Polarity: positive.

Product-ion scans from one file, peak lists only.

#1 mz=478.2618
    64.9568  20
    126.0218  73
    194.1171  22
    194.9566  20
    195.1029  26
    195.1374  28
    209.1320  23
    308.9768  21
    327.2200  20
    335.2368  24
    391.1437  21
    460.2512  39
    478.2584  100

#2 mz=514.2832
    55.9499  52
    131.0523  56
    194.1172  100
    195.1027  59
    209.1064  53
    221.0150  56
    390.4401  52
    460.2469  55

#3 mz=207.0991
    120.0808  100
    149.0595  5
    162.0914  7
    166.0860  25
    184.9686  3
    194.1165  4
    195.1037  4

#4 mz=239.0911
    68.9892  5
    81.9133  4
    84.0443  5
    144.9579  22
    145.9635  7
    152.0793  32
    185.9719  10
    193.9299  11
    193.9873  7
    194.0807  7
    194.1174  86
    194.9406  8
    195.0363  20
    195.1380  9
    195.1744  15
    195.9116  10
    195.9300  8
    196.0461  17
    198.0846  6
    213.9225  6
    223.0686  100

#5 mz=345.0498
    83.0854  47
    85.0491  48
    194.1174  96
    195.1372  55
    256.0582  62
    265.1779  100
    283.1906  58

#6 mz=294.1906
    59.0496  80
    101.0595  59
    116.0979  58
    189.8913  47
    194.1172  91
    276.2318  100

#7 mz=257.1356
    50.9837  1
    117.9893  1
    194.1180  2
    195.1033  2
    221.0115  1
    257.1357  100

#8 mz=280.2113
    70.1015  62
    87.9582  12
    100.9260  10
    101.0596  100
    102.9100  12
    147.9573  11
    149.0235  30
    194.1190  15
    195.1378  12
    196.0603  13
    220.1191  9

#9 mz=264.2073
    85.0285  19
    117.0574  39
    143.0731  27
    145.0524  8
    169.0523  5
    187.0630  4
    195.9757  6
    223.9706  100

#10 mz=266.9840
    59.0316  3
    77.0419  4
    117.0575  77
    143.0733  42
    145.0526  17
    169.0526  8
    187.0630  6
    197.9741  6
    223.9711  11
    224.9742  51
    225.9687  100
    266.9847  28

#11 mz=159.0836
    55.9347  100
    72.9374  24
    73.9450  8
    75.0262  69
    89.9398  11
    90.9477  16
    93.0367  50
    107.9504  14
    114.9716  62
    117.9349  4
    125.9611  9
    128.9509  60
    135.9455  49
    146.9613  18
    153.9560  22
    159.0837  23

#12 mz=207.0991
    69.9162  12
    70.0479  12
    70.0542  39
    70.0676  10
    80.0495  9
    148.0750  13
    149.0581  34
    184.9698  10
    190.0771  4
    194.1182  33
    195.0840  100
    195.0985  29
    195.1054  20
    195.1367  76
    196.0919  17
    203.9401  4

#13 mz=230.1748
    54.8178  84
    55.8028  62
    56.3647  78
    71.6824  100
    86.9556  71
    155.4940  75

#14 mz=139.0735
    56.9648  30
    57.9349  51
    63.9423  22
    65.0386  17
    80.9449  76
    98.8973  16
    98.9552  16
    98.9840  20
    116.9659  100

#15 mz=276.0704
    61.0927  3
    70.0639  22
    84.9594  5
    171.0128  6
    187.9354  3
    194.1174  7
    195.0866  100
    195.1370  18
    208.8816  3
    220.9046  5
    226.8933  6
    248.8999  7
    252.8714  20
    253.0542  8

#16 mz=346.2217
    69.0077  4
    69.9080  4
    70.0239  3
    70.0517  12
    70.0619  6
    70.0700  11
    85.0282  12
    194.1166  18
    195.0867  76
    195.1373  32
    196.0900  6
    217.0376  100
    283.1891  4
    346.2228  15

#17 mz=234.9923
    55.9348  57
    57.0702  17
    95.0493  4
    95.0856  3
    105.0337  100
    125.9763  7
    149.9765  7
    163.0753  11
    167.9872  58
    179.1074  18
    181.9663  55
    195.1029  3
    199.9773  12
    211.9769  55
    229.9872  75
    234.9922  6

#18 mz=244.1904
    105.0337  100
    116.9665  7
    194.1175  13
    202.9829  6
    214.2427  4
    220.9927  88

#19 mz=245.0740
    61.0397  2
    70.0650  9
    116.0704  3
    195.0868  13
    245.0737  100

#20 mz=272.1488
    97.1008  49
    194.1173  82
    195.1377  100
    196.0906  52
    203.8831  47

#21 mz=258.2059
    52.0002  42
    81.9372  40
    93.0690  38
    155.9613  41
    195.1218  65
    196.0914  51
    196.1418  100
    199.0952  41

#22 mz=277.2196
    99.0441  100
    218.1467  7
    277.2199  30

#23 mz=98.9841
    70.6227  1
    80.9738  1
    98.9842  100

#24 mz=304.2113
    81.0701  14
    115.8444  7
    125.9540  7
    153.0183  9
    153.0909  10
    154.0220  10
    180.8883  13
    194.1185  9
    195.1031  13
    208.8829  72
    226.8937  100
    280.8666  46

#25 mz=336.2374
    60.4272  11
    69.4200  100
    97.1555  24
    176.6556  10
    194.1174  15
    195.1378  16
    231.6913  10
    314.8771  10

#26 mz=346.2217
    70.0245  4
    70.0561  3
    70.0744  5
    81.0698  4
    85.0283  3
    95.0854  3
    149.1325  9
    194.1159  9
    195.1373  10
    196.0901  4
    217.0387  100
    243.1738  3
    311.2002  4
    329.2111  9
    346.2216  5

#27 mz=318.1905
    70.0728  33
    70.0822  15
    70.9136  19
    71.9347  3
    134.0908  3
    194.0489  16
    194.1172  77
    195.0704  13
    195.1037  27
    195.1381  100
    196.0914  22

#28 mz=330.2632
    70.0431  4
    98.9843  100
    174.9925  5
    176.9891  9
    194.1170  10
    267.1947  11

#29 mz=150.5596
    89.0596  28
    94.0399  33
    106.9214  5
    110.0347  100

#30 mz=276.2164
    85.0824  32
    92.0246  46
    92.8615  42
    150.8615  38
    162.0746  31
    194.1159  100
    195.1036  49
    196.0912  55
    196.1417  58
    213.0029  32
    226.8939  65
    250.0899  32
    264.3217  43

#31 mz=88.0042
    70.0650  100
    71.0489  9
    85.0065  33
    86.0063  38

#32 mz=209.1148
    69.9250  32
    93.0700  8
    147.1396  8
    209.1153  100

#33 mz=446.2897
    70.0674  100
    73.8555  15
    75.6124  18
    76.4142  14
    85.3196  16
    97.1583  37
    99.2148  15
    159.5678  13
    194.1174  22
    431.9226  15

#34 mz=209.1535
    57.0701  21
    67.0543  31
    71.0492  18
    79.0543  33
    81.0699  62
    85.0649  58
    91.0541  26
    93.0699  65
    95.0491  30
    95.0856  34
    97.0652  39
    105.0698  29
    107.0858  38
    109.0647  20
    113.0598  10
    121.1012  24
    131.0856  24
    133.1012  57
    135.1168  18
    144.9609  22
    147.1167  29
    149.0960  24
    149.1325  100
    151.1116  33
    173.1322  24
    191.1434  34
    203.9378  10
    209.1516  57

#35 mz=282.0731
    56.9636  2
    70.0509  13
    109.0877  2
    171.0964  2
    176.0338  2
    194.1174  13
    196.0920  3
    282.0730  100

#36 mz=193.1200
    69.9886  42
    82.0641  6
    82.9417  6
    105.0696  7
    169.9729  9
    193.1201  100

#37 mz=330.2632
    70.0422  3
    70.0566  4
    98.9842  100
    174.9917  4
    176.9886  6
    194.1172  6
    267.1957  14

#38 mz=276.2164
    69.0923  14
    71.0995  39
    107.1311  11
    108.0116  11
    119.0494  44
    126.0220  100
    157.0916  12
    170.0307  10
    180.8882  29
    194.1177  20
    196.0909  20
    196.1424  16
    197.8887  10
    207.1470  14
    208.8840  33
    219.0244  11
    226.8934  53
    234.1494  11
    241.1428  14
    252.8726  69

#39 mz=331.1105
    70.0169  8
    98.9843  100
    174.9926  4
    176.9902  5
    193.9295  11
    194.1180  7
    194.9565  3
    194.9797  19
    195.0873  43
    195.1018  7
    195.1378  9
    195.1739  4
    195.9320  11
    195.9649  3
    196.1691  4
    331.1117  3

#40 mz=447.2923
    68.9357  7
    68.9832  5
    70.0738  5
    194.1170  2
    194.1540  1
    195.1037  1
    195.1380  6
    196.0908  2
    447.2923  100

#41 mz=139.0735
    54.0776  11
    54.9555  9
    55.9348  9
    56.9651  33
    57.9351  59
    63.9426  41
    65.0388  10
    80.9452  78
    92.9222  11
    98.9842  36
    116.9661  100
    128.8533  11

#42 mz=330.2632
    68.9481  4
    70.0424  4
    70.0527  4
    70.0724  3
    98.9842  100
    174.9922  6
    176.9892  6
    194.1180  7
    194.1542  4
    195.1382  5
    267.1960  9

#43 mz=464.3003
    57.0001  5
    64.9401  5
    68.9468  100
    74.9161  6
    83.0424  5
    133.1008  5
    183.1163  5
    194.1167  35
    195.0711  9
    195.1043  10
    195.1376  5
    209.8625  5
    243.1369  7
    282.2126  5
    287.7702  5
    307.2412  6
    326.7769  6
    353.2480  6
    380.8937  5
    428.2757  4
    446.2869  24
    447.2966  7
    464.2994  54

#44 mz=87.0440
    59.0494  1
    70.0653  5
    71.6863  2
    80.3016  1
    82.3369  1
    87.0442  100

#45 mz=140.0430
    66.8969  13
    70.0583  78
    74.0965  100
    80.9451  60
    116.9661  79
    119.0909  13
    130.9821  22

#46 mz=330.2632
    68.9439  5
    70.0410  3
    70.0508  4
    98.9841  100
    176.9887  6
    194.1165  6
    195.1374  5
    267.1952  8

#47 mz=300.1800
    64.9042  13
    69.0548  13
    69.9389  100
    118.8534  14
    142.0818  13
    194.1181  32
    195.0708  23
    195.1040  24
    195.1382  20
    273.3311  14

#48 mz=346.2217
    69.0871  79
    69.9671  31
    70.0286  47
    70.0706  27
    72.9649  6
    83.9207  6
    90.0281  6
    91.9545  6
    108.1227  6
    133.8381  7
    140.0506  6
    160.9137  6
    194.0627  6
    194.1173  82
    194.1535  7
    195.0710  12
    195.1061  23
    195.1380  100
    196.0899  17
    280.0265  6
    290.0461  7
    304.9324  6
    305.9864  6
    322.0978  7

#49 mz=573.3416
    194.1181  100
    195.1381  91
    196.0913  68
    200.1743  48
    267.2541  51
    277.0897  44
    407.7127  44

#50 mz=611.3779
    58.0004  14
    60.9035  18
    70.0983  100
    83.9891  16
    115.1417  16
    152.8680  15
    173.2165  17
    178.7797  22
    183.9890  16
    187.9186  15
    194.1179  42
    195.1238  14
    195.1384  99
    196.0911  45
    199.1495  16
    235.7828  13
    261.9073  14
    286.3386  16
    325.2539  18
    375.6732  15
    430.9175  16
    442.2795  16
    466.3318  15
    489.2341  16
    513.7316  15

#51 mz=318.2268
    67.0540  61
    93.0700  59
    95.0854  100
    137.0965  66
    139.9633  47
    148.0699  49
    195.1024  78
    195.1232  73
    196.0914  78
